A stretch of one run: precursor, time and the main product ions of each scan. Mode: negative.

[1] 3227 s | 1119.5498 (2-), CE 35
523.4537: 6, 524.4722: 10, 596.4265: 2, 938.5309: 6, 955.6934: 22, 956.5804: 100, 957.5262: 23, 1100.4728: 3

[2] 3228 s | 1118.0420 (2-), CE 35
523.4691: 13, 595.4993: 3, 937.4869: 5, 955.5648: 100, 956.7056: 4, 1099.4982: 2

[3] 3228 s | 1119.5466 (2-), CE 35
523.4923: 7, 524.5061: 11, 525.5176: 4, 596.4732: 3, 614.6542: 2, 894.5486: 3, 938.5859: 5, 939.5895: 3, 955.7389: 32, 956.5797: 100, 957.5507: 57, 1100.4192: 4, 1101.3470: 3

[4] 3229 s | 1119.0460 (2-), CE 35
523.4525: 7, 524.4844: 9, 595.3662: 2, 937.4716: 3, 938.6024: 7, 955.5720: 41, 956.5319: 100, 957.5588: 8, 1100.4583: 4

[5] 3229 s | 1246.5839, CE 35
866.9779: 32, 886.5707: 43, 922.5900: 32, 1022.0039: 13, 1050.7661: 24, 1084.4656: 100, 1203.6669: 81

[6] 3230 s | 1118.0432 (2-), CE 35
523.5367: 11, 595.3835: 2, 893.5990: 2, 937.4872: 5, 955.5356: 100, 956.5116: 4, 1099.4941: 3

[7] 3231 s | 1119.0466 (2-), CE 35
523.4865: 8, 524.4349: 9, 937.4720: 2, 938.4998: 5, 955.5656: 45, 956.5493: 100, 957.5134: 8, 1100.5734: 4

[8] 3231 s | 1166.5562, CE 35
746.0483: 7, 843.1021: 12, 876.4553: 17, 923.5052: 4, 943.9966: 5, 989.7042: 8, 1004.6165: 100, 1006.1431: 56, 1019.6387: 34, 1075.9609: 11, 1080.2476: 10, 1088.6182: 6, 1148.6003: 27, 1150.2496: 21

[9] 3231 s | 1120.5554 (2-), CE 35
523.4922: 5, 524.4756: 11, 525.4807: 9, 526.4484: 2, 939.5505: 5, 940.5688: 4, 955.5580: 7, 956.7700: 42, 957.6635: 100, 958.5891: 75, 1101.4661: 3, 1102.5996: 4

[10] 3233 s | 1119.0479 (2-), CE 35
523.4355: 7, 524.5116: 8, 937.4550: 4, 938.5428: 4, 955.5735: 39, 956.5233: 100, 957.5917: 9, 1100.6224: 2

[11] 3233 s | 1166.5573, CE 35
824.2076: 14, 873.4001: 5, 905.9644: 11, 926.3429: 13, 984.7166: 15, 1004.5012: 100, 1006.0166: 64, 1009.2029: 4, 1046.3516: 3, 1075.0055: 5, 1078.5486: 12, 1084.8501: 6, 1118.5503: 3, 1122.5432: 5

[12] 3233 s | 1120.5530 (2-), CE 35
523.4765: 6, 524.4631: 10, 525.5481: 8, 526.5566: 2, 895.4429: 2, 939.4923: 5, 940.5909: 3, 955.5878: 10, 956.5848: 32, 957.5967: 100, 958.5342: 79, 1101.7567: 3, 1102.6121: 4

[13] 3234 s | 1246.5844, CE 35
474.4111: 15, 690.0593: 20, 984.5105: 22, 1022.4711: 11, 1049.7301: 100, 1084.7146: 7, 1110.5557: 21, 1142.4705: 30, 1181.7736: 22

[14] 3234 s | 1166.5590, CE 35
752.3600: 14, 906.0822: 24, 938.4399: 8, 999.4998: 20, 1004.5115: 77, 1006.0024: 100, 1021.9413: 25, 1066.3259: 23, 1102.0250: 8, 1106.3894: 21, 1117.7563: 23, 1118.6454: 12, 1143.7297: 6, 1145.6866: 8

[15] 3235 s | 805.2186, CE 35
761.2610: 100

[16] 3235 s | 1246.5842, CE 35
507.0391: 19, 545.3976: 23, 683.0368: 16, 731.6650: 31, 934.5677: 100, 1084.0012: 29, 1104.4302: 11, 1160.5203: 22, 1202.4714: 28, 1228.7893: 16

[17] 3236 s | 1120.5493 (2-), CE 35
523.5143: 5, 524.5079: 7, 525.4888: 8, 938.6172: 3, 939.5496: 6, 940.4784: 3, 955.5660: 7, 956.7284: 39, 957.5587: 100, 958.5688: 51, 1101.4451: 4, 1102.5450: 2

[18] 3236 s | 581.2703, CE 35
215.1566: 24, 235.0490: 33, 263.0963: 33, 267.1654: 59, 432.4700: 33, 459.3431: 21, 495.2661: 24, 511.5685: 23, 521.4680: 35, 537.4012: 100, 539.2937: 36, 555.8342: 37, 562.7304: 40, 563.3578: 27

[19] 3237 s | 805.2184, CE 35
306.2600: 2, 430.7765: 2, 563.3225: 3, 565.3344: 3, 579.4752: 3, 705.5479: 3, 725.4765: 3, 731.1052: 3, 758.7276: 3, 759.4647: 7, 761.2919: 100, 762.4816: 2, 769.1096: 3, 787.2639: 4

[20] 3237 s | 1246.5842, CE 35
406.4897: 54, 545.4301: 70, 580.1040: 44, 629.1473: 48, 735.5156: 40, 745.5762: 44, 759.5088: 83, 883.1876: 63, 889.3468: 26, 1021.3212: 34, 1085.4675: 45, 1180.7205: 35, 1203.6249: 100, 1229.1781: 69

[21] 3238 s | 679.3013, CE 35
210.2350: 5, 272.3282: 8, 341.1511: 5, 479.3699: 6, 513.4024: 5, 523.6252: 7, 530.6448: 9, 533.5304: 7, 564.2745: 100, 583.6625: 13, 592.4003: 4, 599.8928: 5, 632.8033: 11, 661.1048: 5

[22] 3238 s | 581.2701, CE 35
209.2419: 25, 252.9458: 40, 292.8573: 22, 298.9116: 25, 306.7994: 18, 432.3582: 37, 460.5364: 60, 495.2725: 19, 519.4099: 55, 521.6723: 34, 537.2786: 79, 551.5355: 19, 558.3133: 24, 563.1831: 100

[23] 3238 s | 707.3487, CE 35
457.4188: 20, 495.4650: 30, 513.3044: 3, 531.4476: 100, 633.4378: 11, 671.4287: 12, 689.5054: 70

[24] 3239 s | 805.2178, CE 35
760.4658: 11, 761.2599: 100

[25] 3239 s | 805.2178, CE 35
306.0777: 4, 499.3969: 3, 743.3734: 2, 761.4065: 66, 762.3000: 100, 787.2969: 3

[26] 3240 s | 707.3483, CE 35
457.4620: 22, 495.3948: 31, 531.4880: 100, 633.4083: 13, 671.4913: 6, 689.4459: 76

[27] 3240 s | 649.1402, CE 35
247.0896: 17, 285.0373: 22, 312.9594: 46, 319.2372: 21, 329.2228: 32, 402.3480: 25, 473.3063: 20, 589.3013: 97, 603.1536: 25, 605.2334: 100, 607.3920: 62, 619.1988: 35, 630.2873: 27, 631.4598: 22

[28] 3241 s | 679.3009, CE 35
272.1149: 8, 306.2751: 8, 315.2465: 4, 337.2355: 4, 517.5396: 3, 546.4907: 4, 550.1401: 4, 563.7391: 13, 564.3868: 100, 591.5760: 3, 633.0239: 8, 635.2526: 15, 657.2808: 6, 661.2940: 5

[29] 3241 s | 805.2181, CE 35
626.8024: 2, 754.0375: 3, 761.2242: 100, 762.3649: 93, 788.3651: 2

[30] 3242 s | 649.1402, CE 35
312.1501: 25, 423.7477: 16, 469.2562: 14, 486.4332: 14, 517.7288: 12, 543.3365: 22, 589.3649: 15, 603.2754: 30, 604.3578: 59, 605.4576: 100, 607.1738: 31, 630.1130: 16, 631.2580: 38, 639.3184: 16

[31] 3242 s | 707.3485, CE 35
306.1156: 2, 457.4737: 20, 495.4507: 29, 513.4503: 2, 531.3931: 100, 633.4878: 12, 645.4672: 3, 671.4694: 11, 689.4916: 69

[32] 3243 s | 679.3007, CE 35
272.2242: 5, 427.2877: 2, 564.2256: 100, 598.3506: 5, 601.4880: 4, 635.2401: 21, 661.4380: 6, 664.5692: 3

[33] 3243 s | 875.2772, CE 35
309.2183: 4, 325.1423: 3, 327.1772: 6, 339.3233: 4, 341.2213: 4, 358.2101: 4, 373.1460: 21, 445.3638: 3, 502.2629: 5, 517.2903: 100, 830.4523: 6, 831.3696: 3, 843.3871: 3, 857.2996: 4

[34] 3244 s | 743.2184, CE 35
269.2126: 6, 545.2273: 100, 563.2333: 15, 699.2641: 60

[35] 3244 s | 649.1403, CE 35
298.0717: 6, 311.2445: 7, 442.4338: 6, 473.5137: 11, 487.5433: 7, 517.0557: 9, 529.1257: 8, 587.0513: 6, 589.1576: 10, 605.2828: 100, 606.0975: 12, 607.2117: 12, 630.5281: 7, 631.2630: 9

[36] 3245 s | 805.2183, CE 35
761.2288: 66, 762.2567: 100

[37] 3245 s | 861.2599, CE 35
283.1834: 2, 327.1470: 3, 344.0840: 4, 359.2355: 39, 401.1378: 7, 431.1879: 3, 443.1913: 36, 503.1863: 100, 517.1913: 3

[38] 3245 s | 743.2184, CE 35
269.0721: 7, 270.1498: 3, 545.1964: 57, 546.2347: 100, 563.1588: 7, 564.2272: 14, 699.2343: 20, 700.2813: 87

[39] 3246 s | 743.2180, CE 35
269.1440: 6, 545.2208: 100, 563.2350: 11, 699.2411: 62

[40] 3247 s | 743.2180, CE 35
269.0840: 6, 270.1527: 2, 545.2902: 49, 546.3239: 100, 563.2530: 6, 564.3093: 14, 700.2792: 89

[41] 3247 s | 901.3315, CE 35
306.0811: 18, 594.2763: 2, 596.2443: 4, 628.3224: 11, 728.4037: 3, 754.3980: 3, 772.3237: 12, 825.3607: 9, 838.2420: 2, 857.3405: 100, 869.3986: 6, 883.4153: 13

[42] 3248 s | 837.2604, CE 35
311.1326: 35, 495.3441: 7, 511.2574: 13, 525.2357: 100, 625.3499: 3, 669.4456: 5, 687.3868: 16, 807.2764: 12

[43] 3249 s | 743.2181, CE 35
269.1509: 6, 545.2294: 100, 563.2477: 12, 699.3095: 60

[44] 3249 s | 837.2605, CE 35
311.1641: 32, 463.2164: 2, 495.2973: 6, 511.2446: 14, 525.2574: 100, 625.3914: 2, 639.2899: 3, 655.3513: 2, 669.2934: 4, 687.3228: 17, 807.2772: 11

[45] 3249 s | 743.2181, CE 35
269.1451: 5, 270.1608: 4, 545.2359: 45, 546.2286: 100, 563.2769: 9, 564.3372: 13, 699.3331: 13, 700.2673: 81

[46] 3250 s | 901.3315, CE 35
304.1781: 3, 306.1927: 14, 323.3296: 3, 594.1990: 3, 596.0649: 6, 628.4442: 9, 772.2125: 13, 825.3767: 5, 838.4243: 3, 857.3337: 100, 869.0481: 6, 883.3727: 7

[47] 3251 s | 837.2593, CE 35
311.1910: 34, 327.2408: 2, 495.2070: 4, 511.3467: 12, 525.2133: 100, 655.2507: 3, 669.3917: 4, 687.3544: 14, 807.2979: 10

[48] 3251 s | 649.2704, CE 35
605.4272: 100

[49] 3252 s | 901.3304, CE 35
272.0833: 3, 304.0376: 2, 306.1264: 15, 594.4026: 2, 596.2835: 8, 628.2395: 16, 728.3217: 3, 772.2880: 12, 825.2951: 6, 838.2368: 4, 839.3701: 3, 857.3201: 100, 869.2657: 12, 883.2767: 19

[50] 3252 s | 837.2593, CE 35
311.1115: 37, 312.2335: 4, 463.2860: 4, 495.1447: 6, 511.2579: 13, 512.3717: 4, 525.2361: 100, 526.2618: 27, 655.2679: 6, 669.2004: 4, 687.2227: 17, 688.3291: 8, 807.2610: 9, 808.3504: 5

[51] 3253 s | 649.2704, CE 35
605.3528: 100

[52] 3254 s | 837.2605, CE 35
311.1154: 34, 312.2301: 7, 463.2438: 3, 495.2637: 4, 511.2480: 11, 512.3306: 4, 525.2552: 100, 526.2733: 25, 655.4458: 3, 669.2544: 4, 687.2495: 16, 688.3229: 7, 807.2292: 8, 808.2881: 6

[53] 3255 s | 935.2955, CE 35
501.2540: 27, 518.2184: 19, 527.0810: 35, 537.3994: 24, 692.7647: 100, 845.1969: 27, 881.4149: 23, 889.3276: 34, 890.4138: 41, 891.0457: 96, 902.0626: 28, 905.3834: 20, 916.5190: 19, 917.5200: 65

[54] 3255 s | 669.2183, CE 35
311.1968: 100, 313.2495: 5, 327.2479: 4, 339.0869: 3, 343.0823: 18, 357.3567: 2, 417.1580: 3, 507.2681: 4, 606.3286: 2, 625.3733: 3, 638.8672: 2, 639.5013: 4, 651.4675: 5

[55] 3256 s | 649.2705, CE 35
605.3551: 100

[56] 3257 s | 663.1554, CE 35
272.1384: 14, 391.1696: 9, 457.5350: 11, 574.6219: 20, 594.0491: 9, 600.3602: 9, 602.4365: 12, 603.6246: 11, 617.0718: 42, 618.2924: 23, 619.2487: 100, 620.1901: 15, 632.9009: 12, 645.2620: 24

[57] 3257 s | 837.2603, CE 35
311.1285: 37, 312.1959: 6, 495.2700: 3, 511.2859: 12, 512.2133: 5, 525.2685: 100, 526.3927: 31, 639.3351: 2, 655.3679: 5, 669.2460: 4, 687.2719: 15, 688.2143: 5, 807.2980: 11, 808.3497: 8

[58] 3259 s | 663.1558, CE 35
389.2721: 24, 390.3625: 7, 401.1475: 8, 417.1099: 15, 549.9124: 8, 577.1901: 23, 617.1219: 22, 617.9899: 20, 619.3256: 100, 627.4034: 9, 631.0862: 13, 639.1281: 11, 644.3172: 11, 645.2624: 12

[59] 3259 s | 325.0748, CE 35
102.8892: 41, 162.9482: 100, 183.0404: 2, 193.1455: 2, 194.9646: 5, 251.2090: 2, 253.1986: 4, 263.1488: 4, 265.0706: 2, 279.0776: 8, 281.0906: 23, 307.1108: 17, 308.2483: 3, 310.2610: 6

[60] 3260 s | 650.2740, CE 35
313.0710: 3, 605.8326: 28, 606.5078: 100, 632.5530: 3

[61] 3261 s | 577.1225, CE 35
203.0277: 2, 373.1372: 100, 531.3076: 4

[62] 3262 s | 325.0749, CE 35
102.8498: 40, 138.8722: 2, 162.8817: 100, 194.9095: 13, 245.1682: 5, 252.8847: 5, 261.0494: 3, 281.1244: 12, 284.2677: 4, 296.9383: 4, 307.2026: 18, 310.1040: 7

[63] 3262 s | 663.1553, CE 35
389.3494: 12, 395.2101: 9, 462.9147: 9, 516.4107: 27, 559.2466: 7, 577.1657: 9, 590.9634: 6, 617.2025: 48, 618.3183: 17, 619.3989: 100, 620.8547: 13, 625.2752: 13, 644.1675: 7, 645.4670: 13

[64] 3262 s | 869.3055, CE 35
272.1960: 20, 291.2946: 18, 304.1624: 26, 306.1351: 33, 323.2662: 10, 562.3111: 10, 564.4042: 31, 596.3530: 100, 740.2512: 98, 824.6126: 7, 825.3680: 27, 838.9318: 8, 850.4647: 16, 851.4335: 51

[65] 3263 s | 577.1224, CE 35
203.0780: 2, 373.1310: 100

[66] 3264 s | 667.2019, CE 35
218.9834: 13, 307.1795: 14, 311.1165: 71, 322.1738: 18, 323.2216: 24, 325.1701: 22, 337.2582: 73, 355.1290: 39, 457.2208: 15, 517.2782: 24, 545.2624: 9, 637.2545: 100, 645.9734: 13, 649.2297: 62

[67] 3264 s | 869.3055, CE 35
254.1805: 10, 272.0759: 46, 291.1451: 25, 304.1628: 29, 306.1541: 25, 467.1744: 8, 562.0987: 8, 564.2891: 33, 578.3482: 10, 596.2032: 100, 740.2258: 82, 825.1696: 36, 850.4954: 8, 851.2546: 77

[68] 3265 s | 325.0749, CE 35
102.9597: 54, 162.9797: 100, 194.0452: 3, 195.0222: 11, 237.1910: 3, 245.0286: 5, 250.2641: 3, 253.2292: 3, 263.1328: 12, 267.1212: 7, 279.1959: 8, 281.3016: 23, 307.2455: 20, 310.2576: 9

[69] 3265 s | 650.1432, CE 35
299.3594: 2, 377.3250: 4, 408.3186: 2, 430.4014: 4, 465.6622: 4, 504.4246: 3, 563.9135: 7, 578.2226: 3, 590.5651: 3, 605.4356: 100, 606.3716: 75, 628.5905: 5, 631.7380: 5, 632.3914: 4

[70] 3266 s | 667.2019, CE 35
219.1319: 14, 292.2144: 11, 296.1882: 9, 307.2553: 11, 311.2010: 67, 322.1639: 15, 323.1157: 33, 325.2584: 27, 337.1650: 76, 341.2216: 14, 355.2138: 37, 517.2130: 22, 637.2981: 100, 649.2615: 68

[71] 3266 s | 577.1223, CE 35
373.0633: 100

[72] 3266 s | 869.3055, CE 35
254.2463: 6, 272.1507: 20, 291.2537: 29, 304.1935: 26, 306.1634: 25, 323.1982: 7, 564.2386: 23, 596.1815: 100, 722.0167: 6, 739.6942: 11, 740.3999: 74, 825.4521: 14, 833.1859: 5, 851.2667: 56

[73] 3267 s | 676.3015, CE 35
505.2164: 3, 554.3636: 5, 588.4227: 42, 631.7726: 4, 632.4166: 100

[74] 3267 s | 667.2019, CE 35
311.0920: 100, 312.1884: 25, 323.1251: 39, 325.1672: 29, 337.1381: 86, 338.1656: 43, 355.1939: 38, 356.2933: 19, 517.3255: 19, 518.2935: 22, 637.2740: 68, 638.2863: 89, 649.2448: 41, 650.3155: 53

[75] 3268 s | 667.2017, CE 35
219.0958: 11, 307.1987: 9, 311.0873: 77, 322.1281: 14, 323.1354: 28, 325.2739: 24, 327.1215: 8, 337.2014: 77, 341.1854: 11, 355.1742: 42, 517.3242: 21, 637.3488: 100, 639.2369: 8, 649.1935: 50

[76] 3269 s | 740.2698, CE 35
254.1560: 15, 272.2222: 25, 306.1312: 16, 371.1793: 4, 564.2444: 100, 622.3698: 28, 640.4276: 11, 660.2847: 9, 678.2156: 12, 680.4066: 15, 692.2812: 17, 696.2959: 10, 704.3229: 81, 722.2652: 93

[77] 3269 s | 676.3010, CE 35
554.4544: 5, 588.4041: 40, 632.3257: 100

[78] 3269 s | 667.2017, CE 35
219.0477: 17, 311.1089: 72, 312.1164: 44, 323.1589: 35, 325.2307: 20, 337.1447: 67, 338.1526: 35, 355.2070: 41, 356.2563: 21, 517.1877: 18, 637.2888: 45, 638.2657: 100, 649.3290: 36, 650.3876: 42

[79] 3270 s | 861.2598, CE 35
283.1511: 6, 327.1549: 8, 339.2329: 5, 359.0826: 20, 360.2092: 3, 401.1057: 7, 443.1802: 36, 444.2232: 7, 471.1924: 4, 503.1985: 100, 504.2654: 19, 517.2870: 6, 829.2741: 7, 830.3260: 3

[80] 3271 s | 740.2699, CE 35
254.0953: 13, 272.1773: 25, 306.2181: 18, 563.6943: 11, 564.3212: 100, 622.3124: 17, 640.4022: 16, 678.2733: 8, 680.2382: 13, 692.3637: 17, 695.9495: 6, 704.2720: 80, 721.7715: 32, 722.4359: 47

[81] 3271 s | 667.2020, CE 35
219.0364: 21, 311.1108: 100, 312.1890: 35, 322.1184: 25, 323.1933: 40, 325.1608: 28, 337.1616: 70, 338.1906: 29, 355.2156: 38, 356.3206: 21, 637.3036: 60, 638.2855: 96, 649.2396: 30, 650.2299: 59

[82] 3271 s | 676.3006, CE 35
586.4307: 2, 587.8634: 8, 588.4695: 35, 631.7739: 17, 632.4304: 100, 658.5158: 3

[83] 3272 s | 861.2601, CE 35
283.1515: 6, 327.1431: 6, 339.2487: 4, 359.1703: 22, 360.2635: 4, 373.1305: 4, 401.1607: 7, 443.1744: 39, 444.3264: 7, 503.2066: 100, 504.2926: 20, 517.2613: 6, 829.2479: 7, 830.3303: 4

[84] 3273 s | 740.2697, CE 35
254.1070: 10, 272.1206: 21, 306.1843: 13, 563.5875: 9, 564.2501: 100, 622.3453: 14, 640.3489: 9, 678.2512: 6, 680.1917: 16, 692.3438: 16, 696.3877: 12, 704.4042: 61, 721.6701: 18, 722.3034: 53

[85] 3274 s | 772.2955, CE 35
306.1086: 6, 564.3784: 13, 596.2236: 3, 652.1885: 3, 704.2294: 4, 722.2168: 8, 727.5436: 8, 728.4166: 6, 740.2020: 100, 754.1445: 6

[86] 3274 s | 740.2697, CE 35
254.1395: 8, 272.1865: 20, 306.0658: 16, 564.3586: 26, 565.3284: 100, 623.3694: 19, 641.3476: 15, 680.8898: 11, 681.5608: 9, 693.4046: 14, 697.2874: 24, 705.2913: 97, 722.7748: 14, 723.3834: 91

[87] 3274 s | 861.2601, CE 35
283.1910: 6, 315.2184: 5, 325.2270: 4, 327.2299: 8, 339.1891: 5, 359.1464: 22, 360.2084: 5, 401.2260: 8, 443.1721: 35, 444.2811: 9, 503.1987: 100, 504.2306: 24, 517.2908: 6, 829.3541: 9

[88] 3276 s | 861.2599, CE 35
283.1839: 5, 325.1951: 4, 327.1532: 7, 339.2516: 5, 359.2415: 22, 373.2861: 3, 401.0922: 8, 443.1711: 37, 471.2267: 3, 503.2496: 100, 517.2839: 7, 816.2316: 4, 829.3596: 9, 843.3305: 3

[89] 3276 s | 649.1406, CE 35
313.0964: 3, 419.2111: 2, 473.4016: 9, 512.9020: 3, 563.3683: 3, 589.4258: 3, 605.3190: 100, 630.5613: 2, 631.5219: 5

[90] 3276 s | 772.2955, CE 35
306.1376: 4, 564.2427: 15, 652.2169: 3, 704.2559: 4, 722.2807: 7, 727.4915: 8, 728.3773: 3, 740.1419: 100, 754.4897: 3

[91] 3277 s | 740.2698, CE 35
254.1197: 15, 272.2513: 17, 273.1790: 7, 306.1855: 12, 564.3611: 36, 565.2992: 100, 623.3079: 11, 641.3988: 14, 661.3100: 8, 681.1561: 14, 693.6075: 7, 697.2852: 23, 705.3539: 63, 723.2708: 65

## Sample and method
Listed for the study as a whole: Petroselinum crispum, blank sample
Instrument: LTQ-FT (Thermo Fisher Scientific)
Sample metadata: treatment: cultivation shelf grown; organism: Petroselinum crispum; tissue: root
Title: LC-MS analysis of parsley
Repository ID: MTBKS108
